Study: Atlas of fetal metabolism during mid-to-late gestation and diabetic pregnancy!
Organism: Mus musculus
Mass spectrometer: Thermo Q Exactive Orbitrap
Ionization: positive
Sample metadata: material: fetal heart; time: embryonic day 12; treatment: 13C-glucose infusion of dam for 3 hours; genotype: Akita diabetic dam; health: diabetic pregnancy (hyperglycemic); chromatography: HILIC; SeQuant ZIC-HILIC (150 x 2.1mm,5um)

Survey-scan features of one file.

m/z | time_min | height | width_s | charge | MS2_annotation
302.2324 | 1.64 | 6.7e5 | 16 | - |
368.3007 | 1.64 | 6.7e5 | 22 | - |
382.2799 | 1.64 | 6.7e5 | 16 | - |
212.2009 | 1.64 | 6.6e5 | 22 | - |
295.2265 | 1.64 | 5.6e5 | 19 | - |
418.2437 | 1.64 | 5.6e5 | 24 | - |
833.5894 | 1.64 | 5.3e5 | 19 | - |
273.2901 | 1.64 | 5.2e5 | 22 | - |
530.2875 | 1.64 | 5.1e5 | 24 | - |
888.4900 | 1.64 | 4.7e5 | 13 | - |
357.2998 | 1.64 | 4.7e5 | 22 | - |
70.0653 | 1.64 | 4.6e5 | 30 | - |
300.2533 | 1.64 | 4.5e5 | 16 | - |
563.7292 | 1.64 | 4.5e5 | 19 | - |
373.2948 | 1.64 | 4.4e5 | 16 | - |
332.3157 | 1.64 | 4.2e5 | 16 | - |
498.3646 | 1.64 | 3.7e5 | 19 | - |
440.3219 | 1.64 | 3.7e5 | 16 | - |
226.2167 | 1.64 | 3.5e5 | 30 | - |
398.3121 | 1.64 | 3.4e5 | 13 | - |
256.2635 | 1.69 | 3.5e7 | 27 | 1 | Palmitamide, C16H33NO [M+H]+
316.3209 | 1.69 | 1.4e7 | 24 | 1 |
419.1701 | 1.69 | 1.0e7 | 19 | 1 | C22H27O8+
219.1873 | 1.69 | 8.3e6 | 19 | 1 |
420.2017 | 1.69 | 6.3e6 | 22 | 1 |
283.1176 | 1.69 | 5.8e6 | 22 | 1 |
316.2846 | 1.69 | 5.7e6 | 24 | 1 |
535.5201 | 1.69 | 4.6e6 | 27 | 1 |
314.2688 | 1.69 | 4.2e6 | 24 | 1 |
282.2241 | 1.69 | 3.5e6 | 38 | 1 |
228.2323 | 1.69 | 3.2e6 | 22 | 1 |
509.5041 | 1.69 | 3.1e6 | 24 | 1 |
282.2921 | 1.69 | 3.0e6 | 27 | 1 |
310.2375 | 1.69 | 1.8e6 | 24 | - |
511.5204 | 1.69 | 1.7e6 | 24 | 1 |
282.2999 | 1.69 | 1.6e6 | 30 | - |
272.1857 | 1.69 | 1.5e6 | 16 | - |
481.4729 | 1.69 | 1.4e6 | 16 | - |
200.2011 | 1.69 | 1.3e6 | 22 | - |
326.2535 | 1.69 | 1.3e6 | 16 | - |
563.3955 | 1.69 | 1.3e6 | 24 | 1 |
282.3426 | 1.69 | 1.2e6 | 33 | - |
384.2957 | 1.69 | 1.2e6 | 16 | - |
418.1862 | 1.69 | 1.1e6 | 22 | - |
309.2271 | 1.69 | 1.1e6 | 14 | - |
121.0642 | 1.69 | 1.0e6 | 22 | - |
282.3043 | 1.69 | 1.0e6 | 33 | - |
358.3678 | 1.69 | 1.0e6 | 22 | - |
276.2325 | 1.69 | 1.0e6 | 22 | - |
296.1855 | 1.69 | 9.3e5 | 16 | - |
311.3137 | 1.69 | 9.3e5 | 32 | - |
442.3373 | 1.69 | 7.8e5 | 27 | - |
282.3389 | 1.69 | 7.5e5 | 22 | - |
105.0693 | 1.69 | 7.4e5 | 24 | - |
790.3818 | 1.69 | 6.8e5 | 11 | - |
249.1698 | 1.69 | 6.2e5 | 14 | - |
563.3681 | 1.69 | 6.0e5 | 19 | - |
282.3480 | 1.69 | 6.0e5 | 24 | - |
404.2952 | 1.69 | 5.8e5 | 19 | - |
171.1015 | 1.69 | 5.7e5 | 33 | - |
428.3738 | 1.69 | 5.6e5 | 19 | - |
308.2218 | 1.69 | 5.4e5 | 14 | - |
286.2740 | 1.69 | 4.9e5 | 24 | - |
341.3162 | 1.69 | 4.9e5 | 27 | - |
720.5545 | 1.69 | 4.2e5 | 19 | - |
326.2325 | 1.69 | 4.2e5 | 16 | - |
430.2030 | 1.69 | 4.1e5 | 16 | - |
385.1646 | 1.69 | 4.1e5 | 19 | - |
281.1021 | 1.69 | 3.5e5 | 25 | - |
101.0506 | 1.69 | 3.3e5 | 19 | - |
288.2896 | 1.73 | 4.9e7 | 24 | 1 |
436.1967 | 1.73 | 5.1e6 | 22 | 1 | C22H30NO8+
282.2276 | 1.73 | 4.8e6 | 35 | 1 |
401.1596 | 1.73 | 3.9e6 | 19 | 1 |
426.3578 | 1.73 | 2.6e6 | 24 | - |
424.3422 | 1.73 | 2.0e6 | 24 | 1 |
251.1856 | 1.73 | 2.0e6 | 16 | - |
312.2532 | 1.73 | 1.8e6 | 22 | 1 |
228.1959 | 1.73 | 1.7e6 | 22 | - |
524.3713 | 1.73 | 1.4e6 | 22 | 1 |
280.2109 | 1.73 | 1.3e6 | 22 | - |
563.6841 | 1.73 | 1.1e6 | 24 | - |
544.3400 | 1.73 | 1.0e6 | 22 | - |
328.2482 | 1.73 | 8.9e5 | 24 | - |
292.2270 | 1.73 | 8.7e5 | 22 | - |
279.0937 | 1.73 | 8.6e5 | 19 | - |
198.1853 | 1.73 | 8.3e5 | 27 | - |
324.2383 | 1.73 | 7.7e5 | 19 | - |
502.2956 | 1.73 | 7.2e5 | 19 | - |
255.1591 | 1.73 | 5.8e5 | 16 | - |
540.3300 | 1.73 | 5.8e5 | 11 | - |
522.3561 | 1.73 | 5.8e5 | 24 | - |
214.1803 | 1.73 | 5.4e5 | 19 | - |
266.1962 | 1.73 | 5.0e5 | 19 | - |
325.2489 | 1.73 | 5.0e5 | 19 | - |
813.6844 | 1.73 | 4.7e5 | 14 | - |
281.9000 | 1.73 | 4.3e5 | 11 | - |
606.3694 | 1.73 | 3.8e5 | 24 | - |
254.2478 | 1.73 | 3.7e5 | 24 | - |
731.6067 | 1.73 | 3.7e5 | 30 | - |
196.1697 | 1.73 | 3.6e5 | 24 | - |
251.1801 | 1.73 | 3.6e5 | 22 | - |
181.1222 | 1.73 | 3.5e5 | 16 | - |
111.0808 | 1.73 | 3.3e5 | 27 | - |
207.1592 | 1.73 | 2.9e5 | 22 | - |
400.3423 | 1.78 | 6.5e6 | 22 | 1 | C23H46NO4+
163.1329 | 1.78 | 3.8e6 | 16 | - |
258.2792 | 1.78 | 2.7e6 | 19 | 1 |
242.1750 | 1.78 | 1.5e6 | 35 | - |
398.3264 | 1.78 | 1.3e6 | 19 | - |
520.3397 | 1.78 | 9.9e5 | 22 | - |
119.0486 | 1.78 | 9.7e5 | 22 | - |
200.1646 | 1.78 | 6.7e5 | 16 | - |
83.0852 | 1.78 | 6.4e5 | 22 | - |
246.1700 | 1.78 | 5.7e5 | 19 | - |
476.3067 | 1.78 | 5.1e5 | 14 | - |
304.2845 | 1.78 | 5.0e5 | 14 | - |
262.1649 | 1.78 | 4.7e5 | 16 | - |
229.1435 | 1.78 | 4.1e5 | 16 | - |
123.0806 | 1.78 | 4.0e5 | 16 | - |
278.1858 | 1.78 | 3.4e5 | 38 | - |
329.3165 | 1.78 | 3.0e5 | 11 | - |
230.2480 | 1.82 | 5.9e6 | 16 | 1 |
496.3397 | 1.82 | 3.1e6 | 19 | 1 |
372.3109 | 1.82 | 2.0e6 | 16 | 1 |
360.2015 | 1.82 | 1.9e6 | 14 | - |
186.1490 | 1.82 | 1.7e6 | 14 | - |
301.2849 | 1.82 | 1.7e6 | 14 | - |
155.1067 | 1.82 | 1.6e6 | 19 | - |
212.1646 | 1.82 | 1.3e6 | 19 | - |
171.1493 | 1.82 | 1.2e6 | 25 | - |
109.1016 | 1.82 | 9.2e5 | 33 | - |
388.2543 | 1.82 | 8.0e5 | 11 | - |
416.3370 | 1.82 | 7.9e5 | 16 | - |
300.2896 | 1.82 | 7.8e5 | 33 | - |
396.3107 | 1.82 | 7.2e5 | 14 | - |
271.1780 | 1.82 | 6.8e5 | 16 | - |
370.2953 | 1.82 | 6.7e5 | 16 | - |
210.1489 | 1.82 | 6.6e5 | 30 | - |
442.3527 | 1.82 | 6.1e5 | 16 | - |
226.1801 | 1.82 | 5.0e5 | 35 | - |
414.3214 | 1.82 | 4.5e5 | 14 | - |
115.0756 | 1.82 | 4.2e5 | 14 | - |
224.1644 | 1.82 | 3.4e5 | 17 | - |
288.3415 | 1.82 | 3.4e5 | 14 | - |
172.1695 | 1.82 | 3.0e5 | 19 | - |
172.1333 | 1.87 | 1.4e7 | 22 | 1 | C9H18NO2+
241.1911 | 1.87 | 8.6e6 | 11 | 1 |
229.1912 | 1.87 | 3.2e6 | 14 | - |
135.1017 | 1.87 | 1.9e6 | 11 | - |
244.1913 | 1.87 | 1.3e6 | 19 | - |
193.1436 | 1.87 | 1.1e6 | 11 | - |
170.1540 | 1.87 | 1.1e6 | 16 | - |
343.2953 | 1.87 | 1.1e6 | 14 | - |
450.1758 | 1.87 | 8.2e5 | 14 | - |
441.3314 | 1.87 | 7.0e5 | 11 | - |
188.1648 | 1.87 | 6.4e5 | 11 | - |
221.1650 | 1.87 | 5.5e5 | 19 | - |
469.1754 | 1.87 | 5.4e5 | 17 | - |
440.3368 | 1.87 | 5.3e5 | 14 | - |
344.2795 | 1.87 | 4.4e5 | 19 | - |
280.1410 | 1.87 | 4.1e5 | 38 | - |
417.1544 | 1.87 | 3.6e5 | 11 | - |
141.0910 | 1.87 | 3.4e5 | 28 | - |
283.1558 | 1.87 | 3.3e5 | 14 | - |
221.1699 | 1.91 | 6.6e6 | 23 | 2 |
158.1177 | 1.91 | 1.9e6 | 23 | - |
190.1440 | 1.91 | 1.5e6 | 11 | - |
434.1811 | 1.91 | 1.3e6 | 22 | - |
215.1755 | 1.91 | 1.2e6 | 8 | - |
285.2892 | 1.91 | 7.9e5 | 38 | - |
215.1279 | 1.91 | 3.9e5 | 17 | - |
192.1596 | 1.96 | 4.1e8 | 11 | 1 | Triisopropanolamine, C9H21NO3 [M+H]+
201.1598 | 1.96 | 1.3e8 | 8 | 1 |
302.1961 | 1.96 | 2.0e7 | 11 | 1 |
184.1335 | 1.96 | 9.8e6 | 8 | - | C10H18NO2+
174.1490 | 1.96 | 4.0e6 | 11 | 1 |
256.1309 | 1.96 | 3.7e6 | 8 | - |
156.1385 | 1.96 | 1.9e6 | 11 | - |
239.1488 | 1.96 | 1.2e6 | 8 | - |
193.1568 | 1.96 | 1.0e6 | 8 | - |
228.1595 | 1.96 | 8.3e5 | 11 | - |
288.2171 | 1.96 | 7.3e5 | 11 | - |
274.1648 | 1.96 | 6.5e5 | 14 | - |
216.1597 | 1.96 | 5.6e5 | 8 | - |
198.1490 | 1.96 | 5.1e5 | 28 | - |
202.1440 | 1.96 | 4.9e5 | 45 | - |
384.2748 | 1.96 | 4.7e5 | 8 | - |
139.1118 | 1.96 | 4.4e5 | 17 | - |
386.2901 | 1.96 | 4.1e5 | 11 | - |
226.1438 | 1.96 | 3.8e5 | 14 | - |
244.1545 | 1.96 | 3.8e5 | 14 | - |
152.1282 | 1.96 | 3.6e5 | 20 | - |
72.0443 | 1.96 | 3.4e5 | 20 | - |
183.1018 | 1.96 | 3.2e5 | 17 | - |
288.1805 | 1.96 | 3.2e5 | 19 | - |
186.1126 | 1.96 | 3.1e5 | 23 | - |
230.1395 | 1.96 | 3.0e5 | 34 | - |
200.1454 | 2.01 | 1.3e7 | 26 | - |
199.1490 | 2.01 | 2.9e6 | 23 | - |
